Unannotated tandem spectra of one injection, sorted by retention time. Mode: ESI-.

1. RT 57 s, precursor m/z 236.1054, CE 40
59.0139 765
60.0173 29
119.0533 28
161.8656 27
177.0925 53
191.9854 42
192.1157 61
194.9819 68
201.0712 292
202.0788 999
203.0868 892
236.1064 103

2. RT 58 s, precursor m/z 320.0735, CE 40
77.0722 27
182.8255 34
195.9832 29
201.0716 257
202.0788 999
203.0870 867
237.9953 28

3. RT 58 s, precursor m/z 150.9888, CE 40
50.2458 248
50.6290 230
75.1026 262
95.9349 679
96.9424 999
106.3177 235
116.1728 246

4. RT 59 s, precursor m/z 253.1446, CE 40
167.1685 33
201.0715 291
202.0788 999
203.0871 973
209.1549 380

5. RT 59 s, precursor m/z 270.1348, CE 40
61.9885 113
72.9933 42
87.0252 31
138.0686 54
139.0773 67
201.0712 326
202.0788 998
203.0871 999
270.1361 107

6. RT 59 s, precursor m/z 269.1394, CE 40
50.0403 31
72.9932 206
195.1404 56
201.0713 339
202.0788 999
202.1028 46
203.0870 860
208.0676 32
267.3104 27

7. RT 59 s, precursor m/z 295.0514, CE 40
93.0597 29
201.0715 300
202.0788 999
203.0865 925
240.7278 30
276.8767 67

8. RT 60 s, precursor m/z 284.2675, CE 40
109.0410 40
201.0708 345
202.0788 999
203.0867 966
208.0852 35
213.1244 30
284.2676 480

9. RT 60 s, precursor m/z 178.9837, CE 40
59.0140 180
71.0142 97
75.0090 110
87.0089 357
95.0708 106
154.9478 103
161.0461 238
168.8098 107
178.9839 999

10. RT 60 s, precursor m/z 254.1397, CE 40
70.9777 26
79.9573 171
92.0507 33
131.0383 51
132.0456 422
152.8907 28
154.0640 39
154.9475 27
167.0715 119
174.0560 230
180.0670 330
197.0693 55
201.0711 262
202.0556 60
202.0788 868
203.0868 999
210.1588 63
254.1398 171

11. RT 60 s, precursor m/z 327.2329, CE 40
58.9440 30
165.1094 30
201.0717 325
202.0562 46
202.0788 999
203.0514 31
203.0869 894
279.9103 28
283.2441 66
327.2314 120

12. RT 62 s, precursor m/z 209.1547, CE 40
91.0745 27
201.0714 298
202.0788 971
203.0868 999
209.1548 640

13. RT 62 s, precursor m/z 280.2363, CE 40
52.9394 33
137.9579 34
190.8457 33
201.0714 351
202.0788 999
202.9755 34
203.0870 884
224.7887 30
280.2364 341

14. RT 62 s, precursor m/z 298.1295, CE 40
59.0584 28
151.0781 40
201.0710 284
202.0285 31
202.0788 898
203.0868 999
298.1292 206

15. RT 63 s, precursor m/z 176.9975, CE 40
54.9909 54
73.9311 66
149.9867 999

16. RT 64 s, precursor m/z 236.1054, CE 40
59.0139 876
60.0175 32
60.9215 32
102.0595 31
111.9404 28
177.0921 65
191.9840 44
192.1168 58
194.9828 80
201.0715 360
202.0788 978
203.0871 999
236.1052 107

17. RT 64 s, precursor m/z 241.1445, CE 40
156.8524 33
197.1547 83
201.0719 271
202.0788 999
203.0872 904
225.0264 43

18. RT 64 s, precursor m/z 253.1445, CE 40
201.0723 368
202.0788 999
203.0872 938
209.1553 317

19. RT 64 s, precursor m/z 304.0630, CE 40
108.9522 33
115.9779 31
157.8165 33
201.0716 275
202.0788 999
203.0518 35
203.0869 909

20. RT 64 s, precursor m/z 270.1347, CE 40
160.8606 27
201.0715 265
202.0573 21
202.0788 999
203.0871 838
207.1057 31
222.1256 26
258.8022 27
270.1345 65

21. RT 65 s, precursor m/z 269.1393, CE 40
72.9931 195
201.0720 263
202.0788 999
203.0870 940
212.9565 34

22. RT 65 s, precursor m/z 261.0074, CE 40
76.0780 35
151.0404 181
181.0511 131
201.0719 284
202.0788 999
203.0873 927
213.1237 40
219.0196 56
261.0072 66

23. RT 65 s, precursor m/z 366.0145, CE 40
99.9258 31
100.9335 810
115.9214 43
116.9285 353
120.9503 29
134.0468 260
154.9443 52
170.9373 35
182.9397 99
201.0712 252
202.0788 999
202.1028 59
203.0871 778
212.9497 80
217.9784 92
230.9597 36
348.0061 105
366.0144 58

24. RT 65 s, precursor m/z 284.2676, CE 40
59.0140 28
104.8834 31
197.9224 29
201.0709 286
202.0788 999
203.0869 903
284.2671 390

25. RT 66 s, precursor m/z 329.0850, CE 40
61.9884 315
201.0712 273
202.0788 999
203.0872 868
276.8479 25

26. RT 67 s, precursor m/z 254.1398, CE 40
167.0723 97
180.0666 206
197.0693 60
201.0715 299
202.0788 999
203.0870 935
254.1389 149

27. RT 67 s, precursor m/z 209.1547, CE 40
201.0724 274
202.0788 999
203.0513 33
203.0869 951
209.1548 510

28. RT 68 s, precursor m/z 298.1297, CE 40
151.0765 48
172.0778 25
181.0153 28
181.1242 26
201.0715 269
202.0556 40
202.0788 999
203.0868 991
254.1385 39
298.1291 220

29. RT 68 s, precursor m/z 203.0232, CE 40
59.0139 999
70.0017 28
159.0339 31
201.0714 275
203.0237 165

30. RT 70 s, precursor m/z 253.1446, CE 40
201.0711 326
202.0788 973
203.0869 999
209.1545 248
224.9538 26

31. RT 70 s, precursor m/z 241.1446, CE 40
59.0140 38
61.9885 51
197.1551 97
201.0721 279
202.0788 999
203.0870 981
225.0266 35

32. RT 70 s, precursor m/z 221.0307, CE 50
52.0663 29
59.0139 42
61.9887 30
178.9838 131
201.0714 312
202.0788 999
203.0871 900
221.0314 77

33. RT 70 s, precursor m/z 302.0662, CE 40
60.6679 29
66.5243 31
89.1872 31
127.1970 33
150.3697 26
201.0720 281
202.0788 999
203.0869 955

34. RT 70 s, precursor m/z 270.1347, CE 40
89.0657 34
103.0130 30
139.0763 45
201.0722 345
202.0788 992
203.0872 999
270.1351 116

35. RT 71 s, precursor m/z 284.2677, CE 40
59.0139 42
128.0334 29
201.0239 32
201.0712 292
202.0285 53
202.0788 999
203.0868 875
284.2681 475

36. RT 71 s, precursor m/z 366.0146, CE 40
61.9884 37
100.9339 80
116.9280 30
182.9398 26
185.8307 24
201.0718 230
202.0788 999
203.0867 951
269.7488 25
269.9494 27
281.1403 38

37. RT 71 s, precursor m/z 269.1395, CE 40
72.9932 113
201.0719 287
202.0788 999
203.0505 36
203.0866 953

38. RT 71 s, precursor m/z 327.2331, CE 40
59.0140 48
72.8944 23
95.8723 25
201.0708 305
202.0788 999
203.0870 838
283.2423 36
327.2326 73

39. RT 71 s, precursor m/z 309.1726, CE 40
54.0600 29
96.9607 136
201.0718 311
202.0788 999
202.1029 58
203.0872 960
309.1744 228

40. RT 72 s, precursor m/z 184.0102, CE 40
112.2955 692
144.2141 728
147.9814 800
184.0105 999

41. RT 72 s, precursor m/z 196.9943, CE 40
76.9703 51
154.9476 233
178.8939 39
178.9842 999
196.9947 208

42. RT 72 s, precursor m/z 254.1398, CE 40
154.0640 34
167.0714 99
180.0673 206
194.9284 51
197.0704 38
201.0719 351
202.0788 999
203.0515 30
203.0870 890
236.9393 36
254.1407 131

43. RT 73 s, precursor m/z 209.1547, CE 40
61.9886 39
201.0713 350
202.0788 927
203.0511 36
203.0868 999
209.1546 441

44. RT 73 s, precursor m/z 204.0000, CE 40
59.0139 77
61.9883 599
145.9452 32
196.9122 33
201.0718 289
201.0933 44
202.0788 999
202.1027 55

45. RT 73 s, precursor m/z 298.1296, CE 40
101.0607 32
106.0431 28
180.0682 34
190.2289 27
201.0712 341
202.0788 926
203.0870 999
298.1292 165

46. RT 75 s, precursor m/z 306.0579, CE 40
61.9884 341
65.0091 28
95.9329 31
104.1341 28
177.9123 32
201.0716 238
202.0788 999
202.9778 32
203.0522 33
203.0873 915
234.0562 34
274.2791 30

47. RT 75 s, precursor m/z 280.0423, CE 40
111.0201 33
112.0231 40
201.0723 283
202.0788 999
203.0868 979
244.0659 194

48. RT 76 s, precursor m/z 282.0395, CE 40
53.0051 30
54.9829 27
136.9587 27
154.9339 35
201.0719 324
202.0788 999
203.0870 817
240.1332 29
244.0657 72

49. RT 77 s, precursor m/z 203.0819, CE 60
59.0139 999
81.9791 33
106.0971 31
201.0722 311

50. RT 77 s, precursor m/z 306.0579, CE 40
61.9885 128
201.0261 38
201.0716 322
202.0788 999
203.0867 973

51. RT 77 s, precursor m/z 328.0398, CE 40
61.9885 309
110.0249 77
111.0194 32
126.9764 384
143.9797 31
200.0572 40
201.0717 275
202.0573 29
202.0788 999
203.0870 855
243.0631 94
291.3523 32
328.0372 35

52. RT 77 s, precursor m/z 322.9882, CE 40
55.0585 30
78.9190 185
201.0710 290
202.0788 999
203.0869 971

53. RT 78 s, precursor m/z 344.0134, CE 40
56.0356 43
61.9885 152
100.9339 52
110.0165 40
110.0250 126
142.9485 53
200.0567 95
201.0254 53
201.0719 359
202.0278 35
202.0554 79
202.0788 999
203.0868 930
214.8256 39
243.0619 187
336.4180 36

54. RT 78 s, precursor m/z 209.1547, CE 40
61.9886 32
79.9577 95
80.9655 75
100.8511 27
106.9806 43
135.0317 34
149.9869 88
201.0711 295
202.0788 876
203.0865 999
209.1547 444

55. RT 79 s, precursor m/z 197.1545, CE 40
69.0816 79
178.9839 761
197.1543 999

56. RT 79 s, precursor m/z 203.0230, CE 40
59.0140 999
60.0173 26
159.0326 64
201.0718 286
203.0241 132

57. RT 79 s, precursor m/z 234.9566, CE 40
59.0139 365
99.9259 119
109.9340 87
117.9506 29
120.9500 46
131.9733 30
133.0157 154
134.0235 831
135.0314 28
136.9456 31
145.9448 44
163.9553 19
172.9559 24
175.9627 28
180.9359 21
191.9493 27
201.0716 121
202.0788 471
203.0871 371
207.9459 59
208.9779 24
234.9565 999

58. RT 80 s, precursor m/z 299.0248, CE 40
57.8952 38
158.0103 42
173.0317 174
175.0112 318
187.0597 29
201.0716 354
202.0788 999
203.0870 965
217.0220 751
217.0464 63
235.9768 39

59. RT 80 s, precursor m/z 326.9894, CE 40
60.0858 29
92.0259 31
134.0235 272
201.0716 273
202.0788 925
202.9785 39
203.0867 999
209.9706 35
216.7945 30
217.9616 153
233.9559 143
254.9511 34
256.9733 30
283.2441 45
283.9843 73
326.9893 640

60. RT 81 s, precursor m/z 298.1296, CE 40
101.0611 36
136.1806 31
142.1543 33
168.0934 34
180.9627 32
201.0718 288
202.0788 986
203.0871 999
266.8367 29
298.1297 189

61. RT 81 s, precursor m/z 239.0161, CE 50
59.0140 69
61.9885 55
69.0639 25
93.0017 25
134.0239 79
157.0139 112
196.9794 88
201.0714 272
202.0788 999
203.0869 879
223.0285 131

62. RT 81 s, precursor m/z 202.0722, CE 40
55.0190 127
58.0300 224
59.0139 999
60.0173 125
83.0141 149
84.0456 45
86.0251 66
94.0301 37
100.0406 286
112.0407 442
114.0561 33
128.0355 268
142.0514 47
154.0513 44
158.0376 23

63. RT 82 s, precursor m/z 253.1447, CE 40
62.0673 29
81.0837 31
81.9418 31
112.0404 29
134.0235 48
201.0278 52
201.0716 354
202.0788 999
203.0872 902
208.9781 228
209.1549 362
211.9661 127
221.9609 95

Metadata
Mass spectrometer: Thermo Orbitrap Exploris 120
Sample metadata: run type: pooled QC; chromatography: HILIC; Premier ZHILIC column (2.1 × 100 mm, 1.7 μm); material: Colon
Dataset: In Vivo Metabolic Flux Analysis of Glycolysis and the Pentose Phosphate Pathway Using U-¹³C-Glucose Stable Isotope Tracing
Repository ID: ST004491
